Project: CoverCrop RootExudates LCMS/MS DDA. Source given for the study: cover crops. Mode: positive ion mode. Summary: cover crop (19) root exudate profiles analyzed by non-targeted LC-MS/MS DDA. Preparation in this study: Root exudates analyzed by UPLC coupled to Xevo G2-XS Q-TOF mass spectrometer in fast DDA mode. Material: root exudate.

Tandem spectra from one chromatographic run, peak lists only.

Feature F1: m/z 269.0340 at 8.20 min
95.0883(13)
147.1176(14)
173.1315(10)
185.1191(10)
198.1278(11)
222.1281(7)
224.0694(34)
234.1140(7)
237.0774(54)
238.0861(13)
252.0954(100)
252.1714(25)
252.1851(12)
253.1008(20)

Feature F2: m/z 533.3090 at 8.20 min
133.0992(66)
213.1590(70)
293.1386(61)
322.1693(54)
332.1880(55)
346.0373(59)
349.1442(55)
395.0988(54)
439.1787(59)
459.2535(98)
460.1873(73)
487.3131(100)
505.2826(77)
517.2662(59)

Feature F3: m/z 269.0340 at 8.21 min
93.0698(11)
115.0344(10)
143.0725(12)
163.1103(8)
185.1192(9)
198.1337(11)
210.1320(9)
224.0630(11)
237.0726(37)
237.0837(19)
251.1001(10)
252.0988(100)
252.1761(9)
253.1005(22)

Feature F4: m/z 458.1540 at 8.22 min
110.0361(6)
175.1188(6)
175.1511(5)
212.0804(8)
223.0888(7)
227.0780(8)
284.1825(5)
311.1339(7)
353.1774(6)
356.2224(5)
397.1618(100)
398.1656(13)
415.1671(16)
440.3390(6)

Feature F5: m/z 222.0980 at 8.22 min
107.0888(21)
127.9093(5)
131.0865(6)
135.0869(7)
163.1131(9)
165.0761(10)
178.0746(6)
193.0938(5)
194.1001(64)
206.0978(6)
207.1053(100)
208.0867(6)
208.1068(19)
220.1351(5)

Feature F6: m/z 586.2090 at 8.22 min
151.0967(52)
273.2221(33)
301.0832(32)
306.1836(40)
371.1424(33)
388.2177(36)
423.1970(100)
425.1931(37)
425.2910(36)
466.1898(36)
466.2051(45)
467.2119(42)
473.1873(45)
570.2012(35)

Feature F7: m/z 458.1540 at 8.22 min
110.0375(6)
201.1462(5)
210.0874(6)
212.0800(6)
271.0649(7)
283.1424(8)
397.1640(100)
398.1721(33)
401.4196(5)
411.1858(8)
412.1994(5)
415.1723(11)
416.1795(6)
417.2772(5)

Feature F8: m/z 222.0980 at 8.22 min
93.0759(15)
105.0744(11)
135.0790(6)
143.0941(11)
151.0617(6)
163.1108(7)
178.0673(6)
179.0850(9)
181.0941(6)
194.0962(24)
206.0969(13)
207.1049(100)
208.0900(8)
208.1107(14)

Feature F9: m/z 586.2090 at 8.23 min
108.0819(24)
121.0349(55)
134.0641(24)
149.1344(30)
240.1712(25)
300.8453(32)
358.9189(25)
423.1903(40)
423.2142(28)
425.1756(100)
529.3478(24)
546.2089(29)
558.2805(41)
578.8120(43)

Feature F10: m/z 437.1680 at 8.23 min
81.0726(74)
107.0884(59)
131.0637(53)
184.0508(79)
222.8660(55)
223.1494(62)
336.1799(66)
338.1861(98)
342.6809(96)
377.2363(68)
396.1660(100)
419.3047(87)
420.3245(55)
437.1685(83)

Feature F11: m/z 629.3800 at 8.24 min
140.0632(52)
175.1422(100)
189.1138(50)
282.1222(87)
291.1979(40)
318.0457(42)
352.2137(90)
403.2296(55)
410.0891(40)
419.2466(40)
424.8166(40)
502.2770(56)
600.2963(40)
611.2980(92)

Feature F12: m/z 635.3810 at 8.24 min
91.0517(59)
134.0617(61)
163.0465(54)
165.1326(66)
172.0535(55)
343.2426(52)
382.2181(64)
469.1715(77)
549.2915(57)
553.1184(71)
572.3340(55)
595.0057(75)
599.2616(68)
620.3333(100)

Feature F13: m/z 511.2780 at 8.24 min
87.0465(16)
109.0983(21)
117.0947(17)
198.1255(32)
253.1197(50)
261.0805(17)
308.2411(18)
317.7202(17)
336.1713(16)
367.1958(22)
471.2147(22)
493.2819(20)
493.3138(42)
511.2720(100)

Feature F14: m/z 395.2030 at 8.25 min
159.1207(32)
232.2079(24)
241.1891(26)
269.1048(32)
296.1875(33)
309.1321(33)
315.2789(28)
335.1631(49)
355.1368(38)
355.1724(29)
355.1903(100)
355.2206(34)
359.2252(34)
377.2200(52)

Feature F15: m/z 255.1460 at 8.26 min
91.0551(12)
95.0920(13)
107.0871(12)
109.1133(12)
121.1017(12)
125.0455(10)
137.1183(9)
163.1467(9)
199.1355(10)
213.1452(10)
223.1344(9)
229.1046(11)
238.1610(100)
255.1458(10)

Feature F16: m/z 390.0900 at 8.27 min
137.0326(4)
139.0362(12)
185.0950(13)
209.0806(20)
213.0859(10)
213.0989(6)
227.0681(100)
228.0751(9)
245.1190(12)
302.1977(5)
313.1790(19)
349.1566(11)
349.1935(4)
350.1734(6)

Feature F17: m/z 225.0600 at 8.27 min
98.9548(29)
98.9636(30)
99.9785(12)
101.9478(14)
105.0723(13)
141.0697(100)
142.0840(20)
143.0756(12)
148.0281(17)
154.0804(36)
167.0916(13)
179.0929(36)
197.1008(18)
211.1054(16)

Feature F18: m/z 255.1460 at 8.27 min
109.1042(13)
149.1254(9)
171.1109(12)
186.1066(9)
196.1107(9)
199.0976(9)
199.1344(9)
209.1279(12)
213.0652(9)
213.1540(10)
222.1370(10)
223.1317(18)
238.1289(10)
238.1576(100)

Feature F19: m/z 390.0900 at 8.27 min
95.0914(4)
115.0625(5)
139.0354(7)
185.0982(9)
186.0983(4)
209.0758(18)
213.0955(13)
227.0714(100)
228.0751(6)
245.1131(8)
245.1229(11)
246.1246(10)
313.1782(17)
350.1656(5)

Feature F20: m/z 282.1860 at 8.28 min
91.0553(90)
93.0754(100)
107.0856(67)
109.1034(59)
145.0989(51)
146.0943(46)
163.1084(77)
163.1169(100)
210.1357(47)
223.1395(53)
239.1671(59)
240.1474(55)
241.1608(51)
264.1761(62)

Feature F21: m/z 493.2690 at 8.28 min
189.0022(50)
227.1229(50)
233.0548(59)
266.1114(47)
307.1120(61)
320.1562(91)
352.1836(68)
353.1907(52)
354.0246(73)
357.1914(50)
394.1774(100)
430.2375(61)
453.2759(58)
458.2614(94)

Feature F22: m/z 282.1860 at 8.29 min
110.1071(16)
128.1414(19)
163.1110(49)
172.0870(17)
184.1025(31)
195.0752(18)
195.1166(24)
197.1381(17)
223.1548(18)
236.1428(25)
250.0941(23)
264.1924(30)
266.1896(34)
282.1871(100)

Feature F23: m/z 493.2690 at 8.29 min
133.1120(44)
264.1640(75)
289.0361(61)
290.0471(48)
291.1629(100)
292.1697(59)
305.6776(86)
307.1083(59)
320.1566(88)
321.1517(54)
323.1348(46)
352.1968(51)
353.1978(53)
453.2431(70)

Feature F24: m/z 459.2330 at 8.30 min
95.0838(8)
107.0847(8)
149.1422(11)
218.0443(8)
227.1447(7)
238.1006(7)
247.1007(9)
337.1067(10)
355.2195(12)
369.2089(9)
377.2158(7)
386.2336(8)
413.2530(100)
414.2573(13)

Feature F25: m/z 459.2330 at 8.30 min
96.0929(18)
296.9144(10)
315.2097(17)
337.1230(11)
342.1184(13)
355.2119(12)
356.1825(12)
398.1642(16)
413.2487(100)
414.2719(17)
417.2042(15)
419.0929(11)
419.1862(11)
441.2236(12)

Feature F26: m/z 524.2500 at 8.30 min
149.1018(62)
227.0459(65)
280.2438(100)
286.1802(75)
310.8214(50)
311.2368(54)
314.1714(85)
319.1789(88)
343.0262(81)
356.1173(63)
451.1984(65)
483.2058(81)
483.3100(71)
484.2221(48)

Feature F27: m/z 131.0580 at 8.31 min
91.0534(100)
91.0654(15)
92.0569(13)
92.0609(22)
97.9661(12)
98.9525(16)
103.0527(9)
115.0540(78)
116.0569(23)
116.0628(55)
116.0703(82)
117.0625(18)
122.9665(23)
129.0667(13)

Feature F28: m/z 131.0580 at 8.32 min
65.0369(10)
69.9944(10)
84.9439(8)
86.9394(6)
91.0546(100)
98.9632(15)
103.0600(12)
115.0537(19)
116.0591(8)
117.0533(8)
122.9655(7)
124.9630(17)
128.0648(8)
129.0707(9)

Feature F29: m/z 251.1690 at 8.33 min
93.0744(37)
95.0936(52)
163.1236(52)
179.0874(40)
193.1042(100)
194.1038(76)
208.1042(69)
208.1250(37)
209.1407(42)
217.1122(44)
222.1206(86)
222.1358(71)
233.1063(52)
237.0762(47)

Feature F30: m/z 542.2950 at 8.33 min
175.1276(36)
177.1156(49)
205.0850(63)
256.1128(100)
279.1355(57)
295.0622(36)
307.1527(38)
311.1133(38)
331.6727(52)
344.2171(52)
355.1218(37)
371.2525(83)
499.3659(37)
542.2969(79)

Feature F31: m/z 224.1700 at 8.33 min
72.9413(58)
91.0549(66)
95.0871(78)
97.9664(72)
97.9724(100)
98.0627(47)
100.9329(68)
101.9531(62)
110.0631(43)
127.0570(47)
128.0696(78)
141.0747(60)
177.0720(47)
192.0873(83)

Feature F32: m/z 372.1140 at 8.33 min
73.0463(12)
110.0331(100)
123.0381(14)
123.0430(13)
208.0842(23)
212.1228(13)
267.0037(58)
281.1763(14)
305.1507(14)
315.1602(14)
329.1274(16)
329.1397(31)
354.1302(39)
354.1460(14)

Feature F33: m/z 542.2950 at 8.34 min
101.0601(97)
194.0839(75)
210.0511(57)
297.1814(59)
299.2636(74)
317.2281(83)
371.2515(100)
441.8142(86)
442.8065(55)
513.2442(57)
514.2706(54)
525.1732(55)
534.2780(77)
542.2902(88)

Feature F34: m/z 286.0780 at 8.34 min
129.0704(71)
145.0687(100)
154.0669(70)
155.0696(51)
165.0743(55)
170.0632(81)
181.0922(55)
182.0634(52)
194.1070(52)
197.0941(67)
198.0792(58)
200.0747(60)
224.1056(55)
226.0853(63)

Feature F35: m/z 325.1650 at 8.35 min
81.0755(53)
127.0378(78)
137.0972(57)
197.1443(91)
201.1131(50)
206.1187(59)
211.0605(71)
238.0848(50)
247.0820(57)
265.1461(50)
266.0809(53)
285.1044(86)
293.2184(64)
308.1291(100)

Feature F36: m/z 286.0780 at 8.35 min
115.0517(43)
117.0702(40)
127.0559(50)
144.0819(65)
145.0616(70)
145.0708(60)
153.0706(36)
154.0657(42)
168.0872(42)
172.0775(100)
181.0921(62)
193.0934(41)
224.1135(52)
226.0894(62)

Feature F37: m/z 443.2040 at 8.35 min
231.1378(83)
259.1272(23)
259.1402(55)
259.1504(27)
263.1638(93)
264.1685(24)
273.1505(74)
287.1339(24)
291.1623(100)
319.1585(29)
321.2457(23)
323.1877(48)
337.3014(22)
443.1994(24)

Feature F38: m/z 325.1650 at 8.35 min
97.1054(32)
98.1003(37)
121.1064(62)
159.1186(100)
174.0720(41)
193.1192(32)
194.0408(34)
202.8839(42)
204.0988(41)
220.1172(77)
237.1343(37)
282.1147(38)
285.1044(54)
308.1275(78)

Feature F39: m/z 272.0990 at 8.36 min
154.0687(30)
154.0810(36)
160.0775(28)
167.0730(51)
167.0849(26)
184.0747(32)
193.0915(30)
194.0990(100)
194.1091(61)
195.1143(29)
196.1127(47)
212.1054(51)
255.1144(27)
256.1212(26)

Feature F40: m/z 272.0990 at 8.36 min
129.0692(21)
152.0666(25)
167.0868(25)
168.0780(23)
194.0982(100)
196.1145(27)
212.1026(37)
212.1141(24)
213.1094(27)
230.1131(34)
240.0933(44)
240.1818(28)
255.1143(30)
258.1003(21)

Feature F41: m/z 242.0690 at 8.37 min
95.0895(4)
131.0907(6)
145.1046(5)
152.0633(5)
170.1055(5)
186.0925(12)
199.0468(6)
200.1088(6)
209.1170(5)
213.0654(10)
214.0629(8)
214.0728(10)
227.0784(100)
228.0822(17)

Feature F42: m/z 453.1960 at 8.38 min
153.1004(12)
181.0859(11)
255.1396(21)
265.1302(18)
316.1542(100)
317.1608(23)
344.1508(68)
367.1151(19)
367.1332(12)
393.2065(13)
394.2795(11)
408.3364(11)
413.1309(19)
414.2345(11)

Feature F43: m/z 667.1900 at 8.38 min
265.1142(92)
329.1834(58)
339.1818(55)
351.1519(74)
352.1599(52)
354.1855(90)
395.1082(40)
443.1327(40)
453.1284(63)
471.1677(80)
472.1736(100)
492.3058(46)
627.3581(54)
627.3861(58)

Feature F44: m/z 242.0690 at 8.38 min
107.0926(4)
155.0834(4)
172.0804(6)
186.1358(3)
199.0460(4)
200.1075(5)
214.0689(12)
214.0796(5)
215.0691(6)
215.0825(5)
224.1425(5)
226.0751(4)
227.0786(100)
228.0800(13)

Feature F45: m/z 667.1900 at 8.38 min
152.0726(35)
265.1197(50)
339.1781(37)
339.1955(94)
340.1948(29)
351.1682(100)
437.4014(47)
453.1051(42)
471.1800(65)
555.3348(57)
627.3254(33)
638.3519(37)
649.3511(29)
650.3383(33)

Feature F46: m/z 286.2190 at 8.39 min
131.0865(46)
145.0662(57)
145.0958(54)
182.1049(48)
186.0892(48)
199.1003(62)
222.1257(67)
243.1978(51)
256.2147(59)
257.1081(100)
259.1131(55)
268.2194(93)
269.1743(94)
272.1845(65)

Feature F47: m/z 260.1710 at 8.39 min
81.0674(65)
119.0889(69)
133.0727(83)
145.1056(65)
157.0914(63)
193.1002(65)
201.1707(100)
204.8914(62)
217.0920(63)
228.1010(60)
231.0736(88)
245.1155(78)
246.0409(62)
249.0905(85)

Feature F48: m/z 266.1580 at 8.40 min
95.0821(59)
100.0502(58)
130.0877(91)
168.0868(100)
172.1311(63)
193.1008(72)
194.1000(50)
220.1208(53)
222.1263(52)
222.1383(76)
239.0828(65)
239.0997(60)
249.1009(72)
252.0944(65)

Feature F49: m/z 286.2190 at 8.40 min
95.0848(60)
104.0600(49)
105.0348(86)
115.0583(67)
137.0969(62)
153.0712(54)
169.1126(95)
183.1153(57)
185.0901(59)
200.1477(100)
213.1292(63)
226.1179(62)
228.1875(95)
269.1252(70)

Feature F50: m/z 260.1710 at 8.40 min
105.0740(50)
121.0974(38)
123.0867(42)
131.0841(33)
136.9321(49)
143.0880(38)
151.0590(47)
157.1062(35)
161.1064(42)
200.1237(37)
205.0975(66)
216.0913(100)
219.1258(59)
233.1346(58)

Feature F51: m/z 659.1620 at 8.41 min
89.0624(21)
207.0680(23)
227.1035(25)
229.0476(100)
265.1094(81)
269.1601(26)
395.1255(32)
435.2464(19)
490.2050(24)
601.1469(25)
601.3594(20)
613.2308(26)
641.3466(30)
648.3381(20)

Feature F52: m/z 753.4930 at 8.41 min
184.0865(17)
225.1103(4)
233.0714(5)
339.2568(7)
375.6935(6)
405.1401(7)
429.0810(4)
444.8019(4)
459.3662(5)
562.2879(4)
658.4178(7)
709.4102(6)
733.6588(5)
753.4980(100)

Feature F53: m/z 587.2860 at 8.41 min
137.0655(22)
195.1764(17)
322.1255(14)
322.1577(26)
409.1597(18)
464.9463(17)
476.0363(14)
506.1216(34)
525.3745(16)
531.2467(23)
535.3433(25)
559.2875(16)
570.2606(14)
587.2817(100)

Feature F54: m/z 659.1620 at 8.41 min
133.0986(30)
149.0270(29)
207.0554(42)
219.1713(32)
229.0444(100)
263.1438(32)
265.1025(40)
265.1166(95)
351.1656(32)
395.0532(36)
407.0989(42)
472.1642(73)
536.9179(53)
614.3257(51)

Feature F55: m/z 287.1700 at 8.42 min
105.0742(17)
127.0644(21)
128.0639(15)
143.0889(18)
159.1216(16)
171.0783(92)
171.0887(29)
208.0896(13)
213.1256(100)
213.1405(37)
214.1355(13)
226.1447(15)
227.1509(13)
270.1996(17)

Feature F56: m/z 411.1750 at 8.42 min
109.1123(47)
175.1197(68)
182.1275(100)
215.0488(60)
303.2280(65)
311.1836(50)
343.1313(66)
369.2521(46)
370.2083(49)
371.1550(49)
371.2492(83)
393.2051(47)
393.2226(61)
411.1697(47)

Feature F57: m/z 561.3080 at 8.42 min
95.0877(90)
203.1906(65)
217.1044(65)
225.0895(100)
319.1580(80)
334.2001(69)
375.1466(53)
385.1839(90)
502.2838(57)
505.7360(84)
520.2083(92)
529.2057(100)
532.1746(53)
552.7277(53)

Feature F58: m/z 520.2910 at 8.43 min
83.0525(74)
160.1327(60)
225.1580(62)
232.1139(58)
263.1716(64)
272.8791(62)
292.9960(62)
317.2027(100)
389.1750(62)
390.2283(64)
477.2031(72)
479.3111(81)
480.2085(83)
492.2448(70)

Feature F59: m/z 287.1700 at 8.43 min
115.0554(11)
133.1061(10)
136.9396(10)
167.0822(13)
171.0801(100)
171.0923(17)
172.0889(28)
213.1284(100)
226.1326(15)
227.1377(18)
227.1450(50)
244.1237(10)
246.1873(10)
270.1270(9)

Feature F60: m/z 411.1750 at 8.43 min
81.0726(46)
105.0723(48)
132.0408(55)
181.0669(54)
183.1271(100)
193.1101(54)
294.2357(48)
325.1566(45)
369.3200(68)
370.1724(75)
371.1200(68)
371.1562(52)
371.1827(58)
373.3316(45)
